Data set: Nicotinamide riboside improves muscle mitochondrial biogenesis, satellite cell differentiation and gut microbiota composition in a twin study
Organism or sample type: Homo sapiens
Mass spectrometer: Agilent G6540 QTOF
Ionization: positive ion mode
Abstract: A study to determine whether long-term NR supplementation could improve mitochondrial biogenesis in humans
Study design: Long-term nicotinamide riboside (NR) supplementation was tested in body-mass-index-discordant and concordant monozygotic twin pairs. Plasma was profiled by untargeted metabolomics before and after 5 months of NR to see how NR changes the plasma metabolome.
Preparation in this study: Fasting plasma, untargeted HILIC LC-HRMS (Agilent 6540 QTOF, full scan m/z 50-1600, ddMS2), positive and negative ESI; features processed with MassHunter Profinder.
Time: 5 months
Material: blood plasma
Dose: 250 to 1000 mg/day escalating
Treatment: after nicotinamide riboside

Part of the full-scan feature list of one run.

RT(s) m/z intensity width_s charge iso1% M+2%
93 709.104 4.6e2 4 - - -
93 210.163 4.0e2 7 - - -
93 809.583 3.9e2 9 - - -
93 116.070 3.8e2 6 - - -
94 227.174 1.5e3 67 - - -
94 384.348 1.4e3 106 1 32 -
94 493.294 8.0e2 5 - - -
94 985.622 6.7e2 2 - - -
94 262.254 5.6e2 4 - - -
94 208.170 4.7e2 9 - - -
94 133.076 4.4e2 9 - - -
94 234.222 4.4e2 9 - - -
94 935.611 1.9e3 2 1 48 -
94 188.071 1.8e3 3 - - -
94 244.191 1.3e3 9 - - -
94 195.148 5.7e2 12 - - -
94 546.285 4.7e2 4 - - -
94 450.299 4.7e2 3 - - -
95 506.264 1.2e3 4 1 39 -
95 312.158 6.2e2 10 - - -
95 283.175 5.8e2 8 - - -
95 172.098 5.1e2 13 - - -
95 356.077 3.7e2 12 - - -
96 212.144 1.2e3 69 - - -
96 497.420 1.0e3 10 1 30 -
96 146.027 9.1e2 9 - - -
96 347.234 7.5e2 2 - - -
96 229.197 7.1e2 4 - - -
96 285.296 6.6e2 2 - - -
96 372.272 5.3e2 18 - - -
96 464.278 4.3e2 5 - - -
96 586.266 3.9e2 6 - - -
96 141.102 3.9e2 13 - - -
96 225.158 3.7e2 3 - - -
96 352.321 3.7e2 5 - - -
96 153.138 4.7e2 4 - - -
96 515.410 4.6e2 3 - - -
96 266.110 3.8e2 6 - - -
97 337.143 1.1e3 18 - - -
97 540.366 9.7e2 6 - - -
97 585.226 6.3e2 7 - - -
97 408.331 4.6e2 11 - - -
97 224.128 4.2e2 5 - - -
97 394.317 4.1e2 10 - - -
97 466.293 2.1e3 3 1 28 -
97 111.055 5.7e2 18 - - -
97 176.143 4.9e2 9 - - -
97 301.118 4.8e2 9 - - -
97 364.143 4.7e2 6 - - -
98 414.212 2.1e3 3 1 32 -
98 279.132 1.5e3 3 - - -
98 181.133 5.7e2 4 - - -
98 343.993 5.2e2 5 - - -
98 347.315 4.7e2 43 - - -
98 181.170 4.2e2 18 - - -
98 542.057 3.7e2 2 - - -
99 288.290 1.7e3 110 - - -
99 454.329 9.6e2 4 - - -
99 285.301 7.0e2 4 - - -
99 301.187 6.6e2 4 - - -
99 254.118 6.2e2 4 - - -
99 371.166 6.1e2 3 - - -
99 59.073 4.4e2 4 - - -
99 923.011 8.5e2 4 - - -
99 168.123 6.3e2 18 - - -
99 436.196 5.9e2 4 - - -
99 359.124 4.8e2 9 - - -
100 300.203 4.9e2 6 - - -
100 365.342 4.4e2 16 - - -
100 391.282 5.5e2 6 - - -
101 557.447 7.1e2 3 - - -
101 210.160 5.1e2 26 - - -
101 242.221 5.0e2 9 - - -
101 585.479 5.0e2 6 - - -
101 488.310 4.4e2 2 - - -
102 466.327 1.3e3 4 - - -
102 777.693 1.2e3 4 - - -
102 114.090 8.8e2 12 - - -
102 227.155 7.1e2 5 - - -
102 199.132 6.4e2 10 - - -
102 319.285 5.7e2 7 - - -
102 136.049 5.5e2 9 - - -
102 494.813 5.6e2 6 - - -
103 276.196 1.3e3 43 - - -
103 245.150 1.1e3 4 - - -
103 156.112 4.7e2 18 - - -
103 185.164 4.1e2 11 - - -
103 334.137 4.1e2 15 - - -
103 173.079 4.0e2 6 - - -
103 532.438 3.8e2 7 - - -
104 440.277 1.4e3 4 - - -
104 154.073 1.0e3 5 - - -
104 464.312 1.0e3 4 - - -
104 226.178 8.2e2 15 - - -
104 290.283 3.7e2 9 - - -
104 548.274 1.6e3 4 1 42 -
104 340.351 4.5e2 7 - - -
104 133.076 4.4e2 16 - - -
104 234.096 4.2e2 5 - - -
104 385.271 3.7e2 4 - - -
